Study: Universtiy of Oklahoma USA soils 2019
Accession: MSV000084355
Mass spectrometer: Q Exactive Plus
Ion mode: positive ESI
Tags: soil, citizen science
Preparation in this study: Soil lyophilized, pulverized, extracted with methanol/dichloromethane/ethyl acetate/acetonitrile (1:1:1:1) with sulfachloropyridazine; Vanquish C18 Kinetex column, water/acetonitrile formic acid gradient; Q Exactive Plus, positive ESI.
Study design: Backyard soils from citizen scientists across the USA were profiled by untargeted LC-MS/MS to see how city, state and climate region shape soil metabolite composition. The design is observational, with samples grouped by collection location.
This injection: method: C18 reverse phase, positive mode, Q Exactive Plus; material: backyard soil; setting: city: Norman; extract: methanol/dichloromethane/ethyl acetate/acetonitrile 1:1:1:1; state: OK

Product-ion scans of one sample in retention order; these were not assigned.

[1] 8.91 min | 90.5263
70.0659 (6), 72.0813 (100)

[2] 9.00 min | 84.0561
56.0501 (54), 57.0536 (31), 71.8978 (2), 84.0560 (100)

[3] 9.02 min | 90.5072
65.0392 (4), 72.0448 (6), 72.0813 (100)

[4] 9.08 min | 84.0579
56.0502 (51), 57.0535 (45), 67.0548 (3), 71.8761 (3), 84.0560 (100)

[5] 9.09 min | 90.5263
71.5125 (5), 72.0813 (100), 78.7245 (4)

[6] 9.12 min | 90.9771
65.0391 (87), 71.9041 (52), 71.9077 (72), 73.0290 (100), 80.9924 (38)

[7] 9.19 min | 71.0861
51.4486 (10), 54.0346 (100), 56.0138 (9), 62.4755 (9), 62.5977 (10), 64.9584 (13), 65.7561 (10)

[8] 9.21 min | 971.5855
203.1438 (9), 219.1739 (32), 301.1771 (21), 369.2033 (32), 413.2286 (9), 677.3906 (15), 694.3680 (8), 734.4322 (10), 766.4216 (8), 897.5082 (9), 923.5665 (9), 927.5941 (9), 938.5859 (100), 971.5823 (96)

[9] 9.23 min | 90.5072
70.0655 (5), 72.0449 (7), 72.0813 (100)

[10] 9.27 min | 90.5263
58.0656 (4), 70.0656 (5), 72.0448 (4), 72.0813 (100), 86.8681 (4)

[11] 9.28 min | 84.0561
56.0502 (61), 57.0535 (100), 84.0562 (70)

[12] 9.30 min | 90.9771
53.4031 (11), 65.0392 (10), 69.4974 (100), 69.5015 (38), 88.3591 (11)

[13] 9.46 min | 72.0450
53.0393 (5), 55.0185 (6), 55.0550 (100), 56.0502 (4), 57.0580 (32), 72.0450 (45)

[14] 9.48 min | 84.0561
56.0502 (54), 57.0535 (100), 70.0412 (3), 84.0562 (57)

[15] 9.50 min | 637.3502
55.0550 (3), 83.0495 (17), 107.0493 (100), 121.0646 (4), 147.0805 (7), 149.0594 (7), 159.0805 (5), 163.1115 (24), 415.1743 (38), 471.2372 (9), 563.2253 (7), 619.2855 (3), 637.3477 (27)

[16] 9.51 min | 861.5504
83.0496 (25), 107.0493 (71), 147.0803 (17), 149.0596 (21), 163.1115 (100), 219.1741 (12), 415.1742 (35), 471.2370 (25), 527.2999 (25), 563.2277 (13), 581.2407 (7), 619.2895 (6), 675.3492 (6), 861.5465 (13)

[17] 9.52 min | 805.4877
83.0496 (22), 107.0494 (68), 147.0802 (17), 149.0596 (18), 159.0803 (6), 163.1116 (100), 205.1224 (6), 219.1741 (7), 415.1744 (40), 471.2372 (25), 527.2999 (21), 563.2264 (10), 619.2881 (6), 675.3492 (4)

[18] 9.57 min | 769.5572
200.1433 (8), 215.1431 (11), 242.1534 (39), 243.1375 (17), 260.1642 (18), 261.1480 (8), 270.1486 (25), 288.1591 (32), 306.1686 (14), 316.1548 (15), 334.1643 (75), 352.1750 (100), 408.2366 (54), 430.2928 (8)

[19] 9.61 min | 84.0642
56.0502 (56), 57.0535 (100), 84.0642 (58)

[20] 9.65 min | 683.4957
174.1275 (7), 189.1274 (9), 216.1382 (20), 234.1494 (12), 244.1328 (19), 262.1434 (15), 280.1534 (9), 290.1370 (8), 308.1487 (100), 326.1599 (8), 364.2098 (14), 407.2381 (15), 519.3652 (60), 683.4961 (50)

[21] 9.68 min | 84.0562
56.0502 (54), 57.0535 (100), 67.0297 (3), 67.0549 (2), 84.0562 (51)

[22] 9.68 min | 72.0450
53.0393 (4), 54.0345 (4), 55.0185 (8), 55.0549 (100), 56.0501 (6), 57.0580 (32), 70.0657 (3), 72.0449 (48)

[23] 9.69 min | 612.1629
73.0472 (21), 91.0577 (48), 114.0735 (15), 223.0632 (40), 225.0424 (88), 227.0218 (16), 266.9981 (19), 268.9768 (11), 281.0503 (12), 283.0296 (22), 285.0085 (24), 297.0815 (21), 299.0607 (100), 355.0690 (51)

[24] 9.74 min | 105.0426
55.0186 (10), 57.8980 (6), 64.0188 (100), 105.0450 (90)

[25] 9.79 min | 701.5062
302.1722 (8), 319.1263 (3), 320.1087 (2), 320.1826 (3), 347.1927 (7), 375.1888 (22), 376.1713 (11), 431.2480 (5), 459.3192 (26), 460.3034 (3), 487.3151 (3), 488.3015 (4), 589.3826 (2), 701.5057 (100)

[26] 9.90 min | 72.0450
53.0393 (5), 54.0346 (5), 55.0186 (8), 55.0550 (100), 56.0502 (8), 57.0580 (36), 70.0656 (4), 72.0450 (50)

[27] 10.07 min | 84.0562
56.0502 (58), 57.0535 (100), 67.0296 (4), 67.0548 (4), 84.0563 (66)

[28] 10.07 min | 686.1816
73.0474 (36), 91.0577 (67), 114.0735 (21), 223.0633 (44), 225.0426 (100), 227.0220 (21), 266.9984 (19), 283.0296 (28), 285.0088 (35), 297.0819 (17), 299.0609 (89), 355.0692 (91), 371.1007 (29), 429.0883 (20)

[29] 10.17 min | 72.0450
53.0394 (4), 54.0347 (3), 55.0186 (13), 55.0550 (100), 56.0501 (7), 57.0580 (41), 70.0657 (4), 72.0450 (43)

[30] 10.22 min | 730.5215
71.0861 (5), 208.1330 (60), 250.1431 (40), 288.0236 (5), 293.1719 (47), 294.1326 (7), 321.2037 (6), 349.2330 (7), 391.2831 (9), 522.5544 (7), 536.4210 (6), 730.5209 (100)
